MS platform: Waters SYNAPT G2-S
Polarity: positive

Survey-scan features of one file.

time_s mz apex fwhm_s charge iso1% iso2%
7 191.1056 3.2e2 8 - - -
8 197.8930 4.0e2 6 - - -
9 817.6643 4.8e2 6 - - -
9 293.1069 4.6e2 9 - - -
9 733.5385 3.5e2 6 - - -
10 490.2115 4.3e2 5 - - -
10 258.1480 4.2e2 8 - - -
10 154.9895 3.5e2 7 - - -
10 579.5343 2.8e2 8 - - -
13 203.1284 4.1e2 6 - - -
13 272.8777 4.0e2 8 - - -
13 83.0606 3.6e2 7 - - -
13 210.1354 3.1e2 9 - - -
14 174.0780 4.2e2 10 - - -
14 396.2091 3.5e2 7 - - -
15 196.1554 1.2e3 9 - - -
15 233.1518 5.8e2 5 - - -
15 171.1597 4.9e2 5 - - -
15 196.1187 4.3e2 10 - - -
15 98.9854 4.2e2 9 - - -
15 237.1822 4.0e2 6 - - -
15 214.1065 3.4e2 9 - - -
15 130.0973 3.2e2 5 - - -
16 207.1597 4.7e2 6 - - -
19 104.0087 8.2e3 9 - - -
19 106.0044 7.9e3 7 - - -
19 181.9856 4.8e3 6 - - -
19 147.0308 4.3e3 7 - - -
19 145.0355 2.0e3 13 - - -
19 132.0034 1.4e3 3 - - -
19 156.1329 1.3e3 10 - - -
20 158.0960 6.2e3 6 - - -
20 307.0958 4.5e3 5 - - -
20 445.2637 3.9e3 7 - - -
20 533.3149 3.4e3 8 - - -
20 192.9400 3.2e3 10 - - -
20 401.2366 2.4e3 4 - - -
20 399.1222 2.4e3 5 - - -
22 614.4458 1.7e4 7 - - -
22 526.3935 1.7e4 7 - - -
22 620.5081 1.7e4 9 1 45 -
22 615.4513 1.6e4 7 2 41 -
22 659.4776 1.3e4 8 2 45 -
22 214.9170 1.3e4 6 - - -
22 658.4718 1.2e4 7 - - -
22 637.4663 1.1e4 9 2 59 -
22 593.4391 1.0e4 8 2 69 -
22 564.3575 1.0e4 8 - - -
22 527.3975 9.9e3 8 - - -
22 482.3675 9.6e3 7 - - -
22 703.5038 8.5e3 8 2 61 -
22 177.1122 8.3e3 9 - - -
22 681.4922 7.8e3 9 2 82 -
22 84.9598 7.3e3 9 - - -
22 638.3935 7.0e3 7 1 53 -
22 230.8894 7.0e3 6 - - -
22 594.3679 6.9e3 7 1 45 -
22 549.4130 6.6e3 9 2 50 -
22 652.4096 6.5e3 7 1 60 -
22 601.4379 6.4e3 8 2 54 -
22 682.4200 6.3e3 8 1 54 -
22 229.1408 6.1e3 8 - - -
22 645.4629 5.9e3 7 2 62 -
22 623.4502 5.8e3 6 2 54 -
22 579.4247 5.5e3 8 2 61 -
22 483.3699 5.4e3 7 - - -
22 550.3417 5.0e3 7 1 56 -
22 746.5236 4.9e3 7 - - -
22 576.4821 4.7e3 9 1 49 -
22 540.9001 4.7e3 8 2 57 -
22 667.4767 4.6e3 9 2 70 -
22 557.4109 4.3e3 8 - - -
22 577.3408 4.3e3 7 - - -
22 506.3156 4.2e3 7 - - -
22 758.5587 4.2e3 7 - - -
22 770.4719 4.1e3 7 1 43 -
22 473.2638 4.1e3 8 - - -
22 221.1378 4.1e3 8 - - -
22 316.9290 4.0e3 6 - - -
22 489.2895 4.0e3 7 - - -
22 440.3572 3.9e3 8 - - -
22 689.4898 3.9e3 7 2 54 -
22 972.7157 3.8e3 8 1 53 -
22 496.8748 3.8e3 7 - - -
22 194.9352 3.8e3 7 - - -
22 802.5841 3.6e3 4 - - -
22 543.3386 3.6e3 7 - - -
22 848.5128 3.5e3 8 1 51 -
22 892.5389 3.4e3 7 1 61 -
22 836.5913 3.3e3 8 - - -
22 631.3903 3.1e3 6 - - -
22 535.3983 3.0e3 8 - - -
22 587.3639 3.0e3 7 - - -
22 634.4497 3.0e3 8 - - -
22 590.4246 2.8e3 8 - - -
22 665.3930 2.8e3 10 - - -
22 728.5853 2.7e3 9 - - -
22 527.9025 2.7e3 8 - - -
22 772.6114 2.6e3 8 - - -
22 876.5292 2.6e3 8 - - -
